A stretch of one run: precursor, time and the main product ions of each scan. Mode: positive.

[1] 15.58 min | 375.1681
263.0439 : 4736; 319.1057 : 9999; 375.1681 : 5414

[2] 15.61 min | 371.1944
129.0013 : 2248; 146.9624 : 2348; 158.9461 : 3574; 214.9863 : 9999; 241.0813 : 3134; 259.1035 : 9540; 315.1262 : 1119; 329.0536 : 2237; 353.1457 : 1600; 355.0397 : 4980

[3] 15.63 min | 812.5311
207.9476 : 9550; 454.2852 : 481; 605.5846 : 8378; 627.6695 : 6987; 645.6661 : 892; 714.5911 : 5561; 725.5427 : 9999; 727.3832 : 501; 794.8242 : 1190; 795.6030 : 5317

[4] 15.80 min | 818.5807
531.4067 : 348; 627.4401 : 507; 632.6472 : 460; 633.6050 : 9999; 691.4478 : 338; 731.6239 : 1836; 773.7705 : 365; 775.8119 : 589; 800.6868 : 577; 801.3658 : 530

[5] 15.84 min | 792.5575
547.2954 : 1684; 604.3121 : 1280; 606.5387 : 4204; 607.6661 : 9999; 694.5116 : 1282; 705.5366 : 4287; 707.6290 : 2578; 733.4126 : 1395; 734.5311 : 2450; 756.4829 : 1639

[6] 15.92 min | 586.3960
431.3098 : 442; 487.3583 : 2827; 525.3262 : 1088; 526.3433 : 3916; 527.4348 : 609; 530.4418 : 441; 545.3024 : 1210; 568.4823 : 3149; 569.4449 : 9999; 573.2836 : 558

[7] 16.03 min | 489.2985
263.0399 : 1350; 264.0475 : 1365; 265.0506 : 773; 319.1014 : 2229; 320.1090 : 5844; 321.1123 : 4965; 329.0104 : 666; 375.1539 : 1162; 376.1714 : 7372; 377.1742 : 9999

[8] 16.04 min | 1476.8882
480.5566 : 1317; 602.4396 : 2221; 665.0461 : 2302; 991.5341 : 1471; 1021.5256 : 1367; 1077.7034 : 1173; 1122.8225 : 2593; 1364.9697 : 1770; 1416.3115 : 1363; 1463.8325 : 9999

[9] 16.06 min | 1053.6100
544.3991 : 4697; 549.3643 : 3505; 585.1470 : 2165; 705.6959 : 2029; 907.3481 : 2559; 960.3887 : 5051; 997.3876 : 9999; 1001.1237 : 2417; 1010.4281 : 1944; 1032.4996 : 2014

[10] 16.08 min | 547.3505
134.8328 : 4515; 149.8425 : 4339; 238.1772 : 4831; 260.8587 : 6685; 263.0314 : 7125; 319.0992 : 9999; 359.1254 : 5458; 375.1389 : 9595; 448.0160 : 5763; 528.9153 : 4751

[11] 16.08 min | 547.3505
175.8366 : 296; 272.8649 : 360; 318.9753 : 541; 417.2885 : 583; 449.0828 : 404; 487.2731 : 9999; 488.3010 : 1271; 491.9895 : 467; 529.2849 : 1055; 530.4733 : 6288

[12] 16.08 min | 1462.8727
638.4098 : 1059; 774.3907 : 2240; 976.5870 : 2597; 1040.9473 : 1605; 1143.1255 : 1016; 1230.4346 : 9999; 1246.4791 : 1122; 1307.7640 : 1354; 1342.9552 : 959; 1445.3588 : 908

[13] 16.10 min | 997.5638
319.0943 : 264; 375.1530 : 558; 415.1818 : 301; 431.2188 : 376; 509.2724 : 5566; 510.2758 : 9999; 511.1010 : 2512; 511.2797 : 5712; 965.5151 : 226; 982.4180 : 213

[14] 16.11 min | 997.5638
509.2779 : 3132; 510.3398 : 9999; 511.3576 : 6884; 885.4924 : 643; 886.3970 : 520; 940.6233 : 4045; 941.5780 : 3540; 942.5935 : 1616; 969.8507 : 740; 979.7871 : 1389

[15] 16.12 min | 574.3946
292.3029 : 527; 431.3092 : 1838; 487.3104 : 9999; 488.3710 : 677; 516.4201 : 1130; 518.1766 : 544; 529.6575 : 632; 530.4568 : 1048; 556.6664 : 1105; 557.3777 : 876

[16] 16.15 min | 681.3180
194.9757 : 9999; 383.2021 : 2124; 493.2746 : 1273; 494.2603 : 1505; 613.4393 : 1232; 637.5576 : 2705; 663.6646 : 1969; 664.4911 : 6000; 666.5369 : 3589; 669.1067 : 1594

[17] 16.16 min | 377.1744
263.0432 : 615; 264.0471 : 2329; 265.0493 : 3269; 319.1050 : 351; 320.1091 : 3432; 321.1115 : 9999; 375.1528 : 236; 377.1739 : 7646

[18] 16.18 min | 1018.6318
414.0813 : 230; 510.3939 : 250; 531.2503 : 7626; 532.2874 : 9999; 533.2781 : 486; 537.1781 : 293; 571.1720 : 450; 773.5355 : 269; 862.7971 : 447; 987.5950 : 478

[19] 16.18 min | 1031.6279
375.1546 : 1825; 409.1595 : 664; 519.0204 : 644; 563.2141 : 1031; 563.5154 : 668; 863.3179 : 1210; 870.0237 : 646; 919.3685 : 4018; 975.4316 : 9999; 976.4327 : 5308

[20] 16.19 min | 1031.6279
529.1082 : 420; 543.3815 : 293; 802.2736 : 643; 918.3450 : 625; 919.5594 : 956; 920.4934 : 417; 958.5906 : 435; 974.5540 : 4365; 975.5403 : 9999; 976.5367 : 4087

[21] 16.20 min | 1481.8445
775.3640 : 720; 884.5448 : 716; 940.5677 : 4255; 995.5887 : 3447; 996.6840 : 9999; 997.3881 : 950; 1370.9252 : 915; 1425.9379 : 2043; 1426.8590 : 2563; 1448.5850 : 561

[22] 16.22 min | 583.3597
473.2995 : 3152; 522.2139 : 562; 523.3828 : 1059; 525.2772 : 9999; 527.3058 : 794; 548.4509 : 591; 564.7132 : 549; 565.4533 : 1788; 566.5127 : 1333; 567.4971 : 492

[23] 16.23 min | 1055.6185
459.2700 : 733; 531.4771 : 790; 547.3431 : 9999; 551.2502 : 458; 553.0865 : 482; 749.5302 : 468; 995.5681 : 1443; 998.4772 : 488; 999.5688 : 940; 1046.8301 : 616

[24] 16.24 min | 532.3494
319.1077 : 216; 320.1061 : 248; 375.1678 : 5058; 376.1712 : 9999; 431.2297 : 2195; 432.2328 : 9115; 487.2912 : 290; 488.2944 : 3779

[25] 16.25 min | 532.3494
431.2430 : 613; 432.2539 : 1943; 487.3525 : 1334; 488.3388 : 9999

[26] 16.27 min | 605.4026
265.2958 : 997; 267.3097 : 352; 509.3822 : 648; 545.2860 : 530; 546.3825 : 1527; 547.3586 : 9999; 549.2421 : 660; 570.4324 : 350; 587.4482 : 760; 588.4738 : 483

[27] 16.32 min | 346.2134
207.0540 : 9999; 233.1369 : 2228; 238.1776 : 1099; 302.1226 : 2580; 311.2032 : 9315; 316.2540 : 1178; 318.7597 : 1230; 327.3065 : 775; 328.0382 : 2091; 329.3254 : 945

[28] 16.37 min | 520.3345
184.0282 : 9965; 485.4265 : 218; 502.3593 : 9999; 503.3107 : 1175; 511.9317 : 494

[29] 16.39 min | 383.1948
261.2568 : 695; 263.0046 : 702; 295.2113 : 1136; 323.1650 : 943; 337.3515 : 1230; 339.1090 : 895; 351.2838 : 9999; 362.9607 : 724; 365.3702 : 5477; 366.4060 : 1074

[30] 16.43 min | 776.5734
183.9976 : 364; 490.4009 : 373; 506.3031 : 389; 529.4891 : 406; 591.5233 : 9999; 592.4905 : 340; 678.8458 : 404; 759.0796 : 1888; 759.8174 : 1389; 767.5966 : 454

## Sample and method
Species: Homo sapiens
MS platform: LTQ Orbitrap Velos
Run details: method: lipidomics LC-MS/MS, positive mode, C18 column, LTQ Orbitrap Velos; strain: Calu-3; material: cultured lung cells, lipid extract; treatment: pandemic H1N1 influenza virus (Cal04); extract: MPLEx chloroform/methanol, organic phase (lipids); time: 12 h
Project: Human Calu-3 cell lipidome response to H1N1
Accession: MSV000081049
